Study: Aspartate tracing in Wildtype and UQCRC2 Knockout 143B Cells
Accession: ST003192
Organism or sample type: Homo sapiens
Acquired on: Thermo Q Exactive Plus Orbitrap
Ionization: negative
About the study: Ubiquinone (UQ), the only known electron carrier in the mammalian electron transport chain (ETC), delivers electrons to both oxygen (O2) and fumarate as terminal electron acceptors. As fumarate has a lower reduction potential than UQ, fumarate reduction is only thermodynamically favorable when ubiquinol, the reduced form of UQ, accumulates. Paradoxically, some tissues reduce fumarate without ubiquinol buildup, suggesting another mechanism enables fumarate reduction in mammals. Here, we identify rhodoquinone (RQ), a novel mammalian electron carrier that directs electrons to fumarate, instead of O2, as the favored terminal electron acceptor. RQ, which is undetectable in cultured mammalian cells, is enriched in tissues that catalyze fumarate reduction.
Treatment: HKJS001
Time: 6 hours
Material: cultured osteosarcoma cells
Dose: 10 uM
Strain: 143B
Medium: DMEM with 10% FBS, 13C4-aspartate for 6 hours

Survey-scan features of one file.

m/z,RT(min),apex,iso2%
208.097,15.86,2.4e4,-
84.008,15.88,2.9e4,-
186.157,15.88,2.9e4,-
198.112,15.88,2.7e4,-
111.080,15.88,2.6e4,-
190.072,15.88,2.3e4,-
139.039,15.88,2.3e4,-
98.023,15.91,2.0e5,-
131.035,15.91,1.1e5,-
173.046,15.91,5.6e4,-
201.077,15.91,4.0e4,-
135.055,15.91,3.6e4,-
164.045,15.91,3.2e4,-
299.259,15.91,3.1e4,-
139.006,15.91,3.0e4,-
123.019,15.91,2.8e4,-
311.222,15.91,2.8e4,-
114.935,15.93,3.3e4,-
122.966,15.93,3.3e4,-
100.924,15.93,2.6e4,-
152.045,15.96,3.4e4,-
93.008,15.96,3.3e4,-
138.030,15.96,2.9e4,-
152.982,15.96,2.8e4,-
126.091,15.96,2.7e4,-
105.054,15.96,2.6e4,-
138.066,15.96,2.3e4,-
131.034,15.98,8.5e4,-
198.077,15.98,3.9e4,-
146.035,15.98,3.4e4,-
172.062,15.98,3.3e4,-
105.935,15.98,2.6e4,-
179.070,15.98,2.4e4,-
74.992,16.00,1.6e5,-
157.129,16.00,6.8e4,-
146.071,16.00,3.5e4,-
194.914,16.00,2.5e4,-
116.931,16.03,4.1e4,-
77.968,16.03,3.2e4,-
191.107,16.03,2.4e4,-
118.925,16.05,1.9e5,-
93.030,16.05,2.3e4,-
157.115,16.08,6.0e4,-
152.070,16.08,3.3e4,-
131.035,16.10,7.9e4,-
93.008,16.10,4.9e4,-
172.062,16.10,4.2e4,-
144.055,16.10,4.1e4,-
146.035,16.10,4.1e4,-
97.039,16.10,3.8e4,-
149.059,16.10,2.6e4,-
150.030,16.10,2.5e4,-
146.965,16.10,2.3e4,-
189.077,16.13,5.3e4,-
139.050,16.13,4.1e4,-
123.019,16.13,3.2e4,-
166.061,16.13,3.1e4,-
174.066,16.13,2.7e4,-
100.003,16.13,2.5e4,-
135.055,16.15,2.4e4,-
156.138,16.18,2.7e4,-
118.950,16.18,2.7e4,-
105.054,16.18,2.5e4,-
102.063,16.20,2.8e4,-
101.023,16.22,2.3e5,-
116.070,16.22,2.0e5,-
116.922,16.22,4.1e4,-
214.070,16.22,4.0e4,-
120.044,16.22,2.5e4,-
178.061,16.25,3.4e4,-
179.055,16.25,3.1e4,-
126.029,16.25,3.0e4,-
195.138,16.25,2.6e4,-
112.050,16.25,2.3e4,-
131.035,16.27,8.6e4,-
157.128,16.27,7.6e4,-
75.993,16.27,3.0e4,-
97.064,16.27,2.4e4,-
122.966,16.27,2.3e4,-
78.965,16.27,2.3e4,-
101.023,16.30,2.1e5,-
119.034,16.30,2.8e4,-
116.933,16.30,2.8e4,-
133.086,16.39,3.7e4,-
105.054,16.39,2.4e4,-
145.051,16.42,2.1e5,-
131.035,16.42,1.7e5,-
157.051,16.42,1.6e5,-
130.040,16.42,1.5e5,-
118.040,16.42,1.4e5,-
175.061,16.42,1.0e5,-
144.055,16.42,6.8e4,-
116.024,16.42,6.7e4,-
177.077,16.42,6.0e4,-
178.061,16.42,4.3e4,-
158.046,16.42,3.6e4,-
210.077,16.42,3.5e4,-
243.099,16.42,3.2e4,-
120.019,16.42,3.0e4,-
193.072,16.42,2.8e4,-
226.073,16.42,2.7e4,-
230.104,16.42,2.5e4,-
93.008,16.44,7.0e4,-
158.035,16.44,4.1e4,-
108.055,16.44,3.0e4,-
203.092,16.44,2.7e4,-
134.071,16.44,2.7e4,-
